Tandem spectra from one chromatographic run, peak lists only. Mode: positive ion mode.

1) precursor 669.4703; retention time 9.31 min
WEAK [<15%]: 184.076, 335.216, 333.203, 666.425, 264.263, 666.499, 227.126, 283.262, 389.230, 312.302, 391.247, 337.271. STRONG [>15%]: 669.471, 667.454, 311.295.

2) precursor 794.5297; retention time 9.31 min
WEAK [<15%]: 794.528, 736.462, 780.553, 612.469, 723.542, 737.471, 664.467, 185.076, 606.555, 724.546, 540.473, 613.478, 615.497, 739.488, 665.469, 791.521, 781.556. STRONG [>15%]: 184.073, 735.457, 611.463.

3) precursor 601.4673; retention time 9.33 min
WEAK [<15%]: 599.388, 93.072, 265.961, 599.462. STRONG [>15%]: 601.465.

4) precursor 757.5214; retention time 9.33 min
WEAK [<15%]: 617.510, 615.498, 601.518, 613.482, 313.273, 146.980, 164.008, 226.952, 573.491, 618.516, 597.477, 754.509, 277.214, 201.165, 337.273, 216.923, 701.445, 293.214, 120.967, 616.505, 135.115, 693.523, 602.522, 723.546, 599.498, 619.525, 185.079, 447.294, 151.111, 367.249, 104.108, 461.275, 279.263. STRONG [>15%]: 757.519, 184.073, 755.508.

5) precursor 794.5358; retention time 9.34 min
WEAK [<15%]: 794.534, 736.458, 612.467, 723.539, 780.558, 737.470, 540.475, 185.076, 613.474, 664.469, 146.981, 615.495, 665.469, 86.098, 385.272, 606.551, 739.486, 781.567, 724.545, 738.482, 605.545. STRONG [>15%]: 184.073, 735.459, 611.466.

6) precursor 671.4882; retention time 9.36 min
WEAK [<15%]: 184.072, 669.111, 335.219, 668.775, 391.243, 668.450, 561.378, 336.222, 337.272, 669.778, 392.247, 389.227, 333.202, 264.265, 313.274, 559.386, 319.227, 265.965, 668.958, 359.256, 375.247, 667.949. STRONG [>15%]: 671.485, 669.465.

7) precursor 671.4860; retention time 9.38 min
WEAK [<15%]: 184.073, 668.776, 335.218, 669.110, 391.246, 668.462, 336.221, 669.775, 226.949, 337.272, 95.088, 669.363, 668.535, 333.201, 264.265, 559.389, 392.247, 313.270, 561.377, 311.289, 543.373, 86.098, 508.306. STRONG [>15%]: 671.486, 669.468.

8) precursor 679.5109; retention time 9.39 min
WEAK [<15%]: 311.296, 423.269, 367.244, 185.076, 398.363, 676.515, 676.465, 124.999, 676.200, 654.096, 226.948, 262.255, 313.270, 505.343. STRONG [>15%]: 679.512, 184.072, 677.464.

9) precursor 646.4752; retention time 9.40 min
WEAK [<15%]: 644.433, 391.240, 311.260, 643.450, 644.081, 336.223, 531.367, 313.258, 505.348, 644.752, 389.237. STRONG [>15%]: 646.475, 335.219.

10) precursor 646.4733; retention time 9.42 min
WEAK [<15%]: 335.217, 391.244, 531.367, 644.087, 643.455, 644.443, 336.230, 644.384, 644.754, 505.351, 545.385, 643.427, 226.950, 644.326, 184.071, 184.888. STRONG [>15%]: 646.475.

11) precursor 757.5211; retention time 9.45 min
WEAK [<15%]: 754.494, 613.481, 617.457, 367.285, 164.009, 614.491, 226.950, 621.490, 615.502, 715.434, 618.523, 619.473, 216.923, 602.519, 189.165, 313.271, 185.075, 597.478, 157.100, 339.283, 619.518, 120.967, 595.468, 599.501, 711.455, 105.070, 368.287, 119.086, 618.451, 67.056, 737.494. STRONG [>15%]: 184.072, 757.522, 617.514, 755.506, 601.521.

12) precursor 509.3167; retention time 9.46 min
WEAK [<15%]: 285.835, 506.277, 507.277, 184.888, 507.334. STRONG [>15%]: 509.314.

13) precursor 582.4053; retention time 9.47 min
WEAK [<15%]: 226.950, 579.425, 443.253, 558.024, 291.155. STRONG [>15%]: 582.404.

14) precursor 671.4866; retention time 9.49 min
WEAK [<15%]: 335.219, 391.245, 184.073, 669.463, 392.249, 337.271, 336.223, 669.116, 531.368, 557.378, 668.782, 337.235. STRONG [>15%]: 671.486.

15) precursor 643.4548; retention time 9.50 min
WEAK [<15%]: 335.217, 389.225, 333.202, 351.253, 640.430, 313.272, 334.205, 411.347, 227.127, 391.250, 311.257, 640.068, 640.105, 639.757, 641.395, 641.441, 491.412, 483.366, 589.488, 283.261, 275.193, 505.354, 277.214, 641.527, 624.744, 640.772. STRONG [>15%]: 643.455.

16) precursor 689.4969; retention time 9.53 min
WEAK [<15%]: 216.923, 351.219, 545.455, 563.394, 686.547, 226.950, 185.072. STRONG [>15%]: 689.497, 687.480, 184.073, 686.461.

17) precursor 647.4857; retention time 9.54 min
WEAK [<15%]: 335.220, 391.244, 164.921, 644.773, 232.908, 142.938, 334.209, 333.202, 336.225, 643.464, 645.098, 644.094, 313.270, 392.247, 644.336, 312.258, 228.131. STRONG [>15%]: 647.487, 644.457, 645.468.

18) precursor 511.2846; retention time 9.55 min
WEAK [<15%]: 95.091. STRONG [>15%]: 142.939, 509.318.

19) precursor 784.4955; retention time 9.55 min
WEAK [<15%]: 164.008, 781.510, 644.475, 641.511, 741.445, 780.852, 120.966, 185.076, 781.190, 645.482, 621.487, 603.531, 782.552, 341.307, 781.853, 626.519, 782.517, 742.449, 622.499, 642.523, 743.456, 723.486, 721.473, 782.250, 601.517, 781.760, 232.908, 764.513, 623.508, 339.290, 119.086, 782.470. STRONG [>15%]: 184.073, 784.493, 643.475, 625.518.

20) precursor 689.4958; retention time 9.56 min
WEAK [<15%]: 563.391, 351.209, 686.427, 375.212, 226.951, 164.921, 313.270, 407.236. STRONG [>15%]: 689.500, 687.482, 184.072, 686.476, 545.455.

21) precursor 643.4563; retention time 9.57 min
WEAK [<15%]: 333.205, 227.130, 335.219, 313.271, 389.233, 142.937, 265.110, 232.906, 641.443, 641.403, 505.274, 640.405, 334.206. STRONG [>15%]: 643.454, 164.920.

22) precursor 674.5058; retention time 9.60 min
WEAK [<15%]: 391.244, 630.380, 333.204, 670.471, 336.226. STRONG [>15%]: 671.484, 674.505, 672.488, 184.073, 335.218.

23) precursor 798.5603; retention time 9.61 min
WEAK [<15%]: 613.480, 739.493, 798.559, 737.474, 796.548, 185.078, 146.982, 615.492, 795.527, 614.483, 616.501, 385.271, 740.491, 784.585, 387.284, 738.472, 226.951, 341.303. STRONG [>15%]: 184.073.

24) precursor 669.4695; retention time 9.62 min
WEAK [<15%]: 333.203, 389.229, 629.372, 334.204, 226.948, 311.294, 227.128, 391.240, 337.272, 335.219, 339.290, 630.392, 622.021, 666.640, 312.302, 158.963, 265.959, 359.248, 99.084, 333.147, 390.233, 250.252, 667.424, 277.216, 351.251, 667.473, 265.254, 392.249, 644.095. STRONG [>15%]: 669.470.

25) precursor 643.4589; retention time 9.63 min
WEAK [<15%]: 333.202, 576.497, 142.937, 232.907, 389.228, 335.217, 641.442, 227.126, 265.102, 641.491, 629.480, 391.247, 640.458, 390.229, 351.249, 311.261. STRONG [>15%]: 643.453, 164.919.

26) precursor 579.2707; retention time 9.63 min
WEAK [<15%]: 577.435, 166.918, 511.279, 160.947, 559.486, 576.381. STRONG [>15%]: 576.496, 164.921, 577.499, 142.939.

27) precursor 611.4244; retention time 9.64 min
WEAK [<15%]: 608.467, 164.920, 104.108, 609.467, 310.316, 608.404, 282.277, 609.404, 590.452, 258.111, 173.155, 185.077, 472.304, 426.398. STRONG [>15%]: 611.425, 184.072.

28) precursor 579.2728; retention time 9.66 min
WEAK [<15%]: 576.495, 577.497, 166.918, 511.275, 576.391, 294.141, 577.379. STRONG [>15%]: 164.920, 142.939.

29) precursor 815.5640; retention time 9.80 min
WEAK [<15%]: 813.548, 812.525, 673.515, 761.476, 674.520, 637.486, 207.998, 185.074, 635.477, 759.464, 647.481, 164.008, 447.294, 341.303, 671.507, 146.985, 648.491, 164.919, 812.465, 771.178, 342.311, 563.370, 796.522, 760.479, 799.544. STRONG [>15%]: 815.563, 184.073.

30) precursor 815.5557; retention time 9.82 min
WEAK [<15%]: 813.560, 226.946, 673.517, 812.522, 647.485, 761.473, 637.474, 207.999, 164.920, 674.525, 759.465, 232.907, 635.473, 811.546, 185.080, 605.548, 679.466, 216.920. STRONG [>15%]: 815.564, 184.072.

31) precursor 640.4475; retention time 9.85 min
WEAK [<15%]: 313.273, 467.376, 507.401, 638.755, 293.215, 164.921, 333.207, 637.449, 508.413, 311.296, 145.101, 351.251, 638.452, 159.118, 222.878, 605.465, 294.213, 115.114. STRONG [>15%]: 640.448.

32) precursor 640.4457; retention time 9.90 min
WEAK [<15%]: 313.272, 293.212, 333.203, 145.102, 637.447, 239.238, 638.748, 314.278, 164.920, 294.217, 389.234, 146.102, 367.248, 605.465. STRONG [>15%]: 640.446.

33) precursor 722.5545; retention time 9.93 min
WEAK [<15%]: 540.473, 655.493, 719.495, 185.074, 226.950, 664.465, 719.555, 216.925, 142.940, 720.479, 560.499, 720.564, 656.491, 541.483, 311.261. STRONG [>15%]: 722.555, 184.072.

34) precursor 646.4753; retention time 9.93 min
WEAK [<15%]: 389.228, 164.920, 232.907, 313.273, 643.497, 334.208, 335.216, 390.233, 142.938, 644.492, 391.247, 293.209, 643.419, 631.493, 226.954, 161.132. STRONG [>15%]: 646.473, 333.202.

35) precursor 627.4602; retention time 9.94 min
WEAK [<15%]: 624.036, 571.372, 373.232, 226.951, 158.964, 624.753, 624.416, 291.189, 318.212, 625.410, 625.034, 216.919, 294.217, 572.380, 311.253, 293.214, 374.238, 624.150. STRONG [>15%]: 627.459, 317.208.

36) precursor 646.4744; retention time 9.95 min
WEAK [<15%]: 313.272, 643.492, 232.910, 334.205, 390.233, 335.221, 142.937, 644.526, 314.279, 293.209, 575.481, 311.257, 391.233, 644.408, 226.952, 339.290, 233.913, 577.399. STRONG [>15%]: 646.474, 333.205, 389.230, 164.921.

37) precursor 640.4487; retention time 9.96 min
WEAK [<15%]: 164.919, 575.481, 159.117, 333.204, 265.960, 293.210, 637.446, 637.486, 146.101, 313.274. STRONG [>15%]: 640.448, 574.479, 145.103.

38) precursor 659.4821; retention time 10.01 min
WEAK [<15%]: 657.502, 634.429, 319.185, 252.878, 216.923, 226.946, 634.094, 158.965, 164.920, 264.269, 634.753, 456.355. STRONG [>15%]: 659.488, 656.490.

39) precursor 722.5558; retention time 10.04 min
WEAK [<15%]: 361.271, 185.078, 719.568, 226.949, 719.477, 540.470, 720.504, 653.464. STRONG [>15%]: 184.073, 722.554.

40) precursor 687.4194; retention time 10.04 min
WEAK [<15%]: 685.503, 685.431, 185.077, 312.298, 683.789, 548.481, 216.923, 684.505, 226.954, 158.963, 119.087. STRONG [>15%]: 687.415, 184.073, 547.470.

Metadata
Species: Mus musculus
Acquired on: impact
Study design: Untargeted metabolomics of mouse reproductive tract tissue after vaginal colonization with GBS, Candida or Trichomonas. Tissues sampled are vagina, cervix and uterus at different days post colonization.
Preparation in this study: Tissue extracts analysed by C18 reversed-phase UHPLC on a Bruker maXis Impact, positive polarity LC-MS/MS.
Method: C18 RP-UHPLC positive maXis Impact
Material: cervix
Treatment: Candida colonization
Tags: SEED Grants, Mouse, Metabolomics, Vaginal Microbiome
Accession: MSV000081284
